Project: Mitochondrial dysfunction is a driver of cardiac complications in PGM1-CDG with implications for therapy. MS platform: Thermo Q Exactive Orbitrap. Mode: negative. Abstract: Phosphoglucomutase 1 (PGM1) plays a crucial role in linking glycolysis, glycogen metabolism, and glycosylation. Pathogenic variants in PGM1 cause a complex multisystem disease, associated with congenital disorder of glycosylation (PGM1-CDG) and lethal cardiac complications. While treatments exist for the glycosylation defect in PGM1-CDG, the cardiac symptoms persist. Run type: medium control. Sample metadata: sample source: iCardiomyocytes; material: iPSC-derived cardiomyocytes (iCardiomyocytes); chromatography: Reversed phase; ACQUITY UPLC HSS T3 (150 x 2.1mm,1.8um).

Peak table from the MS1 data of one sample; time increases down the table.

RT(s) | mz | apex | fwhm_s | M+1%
1363 | 302.197 | 6.1e5 | 57 | -
1363 | 255.171 | 4.6e5 | 31 | -
1364 | 242.176 | 6.4e5 | 24 | -
1365 | 228.160 | 1.1e7 | 21 | -
1365 | 270.243 | 7.7e6 | 19 | 16
1365 | 223.020 | 2.0e6 | 113 | 7
1365 | 224.166 | 8.1e5 | 19 | -
1366 | 260.150 | 6.5e6 | 14 | -
1366 | 185.130 | 1.8e6 | 17 | -
1366 | 131.035 | 1.5e6 | 14 | -
1366 | 147.030 | 5.1e5 | 5 | -
1368 | 278.176 | 5.5e5 | 17 | -
1368 | 284.223 | 8.1e6 | 18 | 17
1368 | 284.186 | 3.5e6 | 13 | 17
1368 | 229.164 | 1.4e6 | 21 | -
1368 | 261.153 | 8.2e5 | 14 | -
1368 | 209.130 | 6.5e5 | 18 | -
1370 | 183.103 | 2.5e6 | 14 | -
1370 | 139.113 | 4.6e5 | 12 | -
1373 | 242.140 | 7.8e6 | 9 | 12
1373 | 278.116 | 9.6e5 | 12 | -
1373 | 164.108 | 8.6e5 | 15 | -
1374 | 302.160 | 1.6e6 | 14 | 16
1374 | 402.249 | 4.5e5 | 13 | -
1374 | 210.077 | 2.0e6 | 13 | 10
1374 | 330.155 | 5.8e5 | 13 | -
1375 | 214.145 | 1.2e7 | 8 | 12
1375 | 153.056 | 1.0e6 | 17 | -
1375 | 259.138 | 3.8e5 | 16 | -
1375 | 113.061 | 1.4e6 | 17 | -
1375 | 149.061 | 3.9e5 | 13 | -
1376 | 356.207 | 1.4e6 | 16 | 22
1377 | 230.176 | 6.8e5 | 23 | -
1378 | 73.030 | 2.9e6 | 3 | -
1378 | 471.271 | 5.4e5 | 10 | -
1379 | 258.134 | 3.0e6 | 16 | -
1379 | 343.259 | 1.7e6 | 14 | 19
1379 | 307.112 | 1.0e7 | 11 | 16
1379 | 270.134 | 2.6e6 | 23 | 13
1379 | 351.101 | 1.5e6 | 10 | 17
1379 | 365.117 | 1.3e6 | 12 | 21
1379 | 229.134 | 7.1e5 | 9 | -
1379 | 373.083 | 5.3e5 | 9 | -
1379 | 288.145 | 4.7e5 | 14 | -
1379 | 441.333 | 3.9e5 | 41 | -
1381 | 170.119 | 4.0e6 | 27 | 8
1381 | 156.139 | 9.4e5 | 16 | -
1381 | 310.126 | 3.9e5 | 10 | -
1382 | 328.049 | 4.0e5 | 13 | -
1383 | 455.276 | 3.7e6 | 9 | 24
1383 | 376.135 | 5.6e5 | 14 | -
1383 | 423.206 | 3.9e5 | 4 | -
1383 | 509.324 | 5.6e5 | 10 | 29
1383 | 99.009 | 4.4e5 | 22 | -
1384 | 425.265 | 7.4e6 | 10 | 23
1384 | 294.132 | 4.9e6 | 13 | 13
1384 | 552.438 | 3.8e6 | 11 | 31
1384 | 339.301 | 2.6e6 | 20 | -
1384 | 441.297 | 1.6e6 | 13 | -
1384 | 447.248 | 9.4e5 | 7 | 23
1384 | 371.254 | 7.5e5 | 13 | -
1384 | 422.302 | 6.5e5 | 12 | -
1384 | 213.126 | 5.2e5 | 10 | -
1384 | 457.292 | 4.7e5 | 14 | -
1384 | 372.238 | 4.3e5 | 15 | -
1385 | 73.030 | 1.2e7 | 13 | 4
1385 | 119.035 | 4.9e6 | 173 | -
1385 | 168.139 | 6.6e5 | 18 | -
1385 | 441.261 | 6.0e5 | 11 | -
1385 | 285.254 | 5.9e5 | 33 | -
1385 | 156.103 | 1.2e7 | 9 | -
1385 | 566.418 | 5.0e5 | 15 | 40
1385 | 496.376 | 4.0e5 | 12 | -
1386 | 399.322 | 1.2e7 | 21 | 22
1386 | 422.203 | 2.3e6 | 13 | 16
1386 | 499.303 | 5.3e5 | 24 | 31
1386 | 340.304 | 5.2e5 | 18 | -
1386 | 116.929 | 1.0e7 | 12 | -
1386 | 511.339 | 2.2e6 | 12 | 30
1386 | 385.306 | 1.1e6 | 21 | 24
1386 | 375.278 | 6.3e5 | 21 | -
1386 | 427.318 | 6.0e5 | 23 | 32
1386 | 464.105 | 4.6e5 | 24 | -
1386 | 498.318 | 4.6e5 | 11 | -
1386 | 442.300 | 4.3e5 | 14 | -
1386 | 568.211 | 3.7e5 | 9 | -
1387 | 433.017 | 1.1e6 | 8 | 18
1387 | 546.228 | 1.0e6 | 7 | 30
1387 | 415.094 | 7.0e5 | 9 | -
1388 | 192.049 | 1.2e7 | 10 | 10
1388 | 289.101 | 2.6e6 | 10 | 15
1388 | 667.190 | 1.3e6 | 6 | 39
1388 | 285.181 | 9.9e5 | 31 | -
1388 | 147.030 | 7.7e5 | 43 | -
1390 | 240.124 | 2.3e6 | 50 | -
1390 | 689.172 | 5.4e5 | 9 | 31
1390 | 165.056 | 5.1e5 | 13 | -
1390 | 127.076 | 8.4e6 | 18 | 8
1390 | 209.080 | 3.9e5 | 13 | -
1391 | 128.108 | 8.1e6 | 3 | -
